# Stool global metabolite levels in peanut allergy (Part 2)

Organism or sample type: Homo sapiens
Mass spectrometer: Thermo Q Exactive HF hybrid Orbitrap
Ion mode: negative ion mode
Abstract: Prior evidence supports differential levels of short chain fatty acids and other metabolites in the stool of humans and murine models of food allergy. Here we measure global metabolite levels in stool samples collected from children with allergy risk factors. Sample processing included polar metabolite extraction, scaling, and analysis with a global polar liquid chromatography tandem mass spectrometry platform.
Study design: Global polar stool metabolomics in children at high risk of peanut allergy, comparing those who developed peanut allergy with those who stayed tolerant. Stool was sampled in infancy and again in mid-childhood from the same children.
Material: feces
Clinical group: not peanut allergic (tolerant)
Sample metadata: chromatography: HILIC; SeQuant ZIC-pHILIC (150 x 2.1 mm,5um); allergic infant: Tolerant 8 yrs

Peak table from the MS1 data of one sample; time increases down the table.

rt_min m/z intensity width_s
4.97 143.1070 1.5e5 9
4.97 158.0818 1.0e5 9
4.97 113.0235 5.8e4 21
4.97 242.1521 5.1e4 18
4.97 171.1380 5.0e4 15
4.97 151.0395 4.9e4 18
4.97 201.0096 4.6e4 15
4.97 80.9640 4.6e4 17
4.97 77.9465 4.5e4 14
4.97 155.0889 4.4e4 27
4.97 142.0323 4.4e4 30
4.97 159.0293 4.3e4 19
4.97 199.1151 4.2e4 26
4.97 301.0929 4.0e4 27
4.97 243.6165 4.0e4 8
4.99 150.0966 1.9e5 11
4.99 102.0632 1.0e5 12
4.99 170.0819 1.0e5 16
4.99 215.0920 9.6e4 67
4.99 257.1657 8.7e4 17
4.99 80.0106 8.1e4 15
4.99 183.1021 8.1e4 20
4.99 263.1287 7.6e4 37
4.99 367.2121 7.3e4 13
4.99 160.4268 6.9e4 25
4.99 143.0705 5.1e4 15
4.99 98.0237 4.8e4 24
4.99 265.0713 4.7e4 15
4.99 206.0779 4.3e4 20
5.01 171.1017 2.1e5 33
5.01 135.0443 1.9e5 11
5.01 245.0662 9.3e4 28
5.01 176.0384 7.3e4 23
5.01 201.1131 7.0e4 24
5.01 133.0496 5.8e4 7
5.01 605.2980 5.7e4 15
5.01 177.1016 5.1e4 20
5.03 361.2228 1.2e5 12
5.03 115.0757 9.9e4 25
5.03 197.0925 6.8e4 9
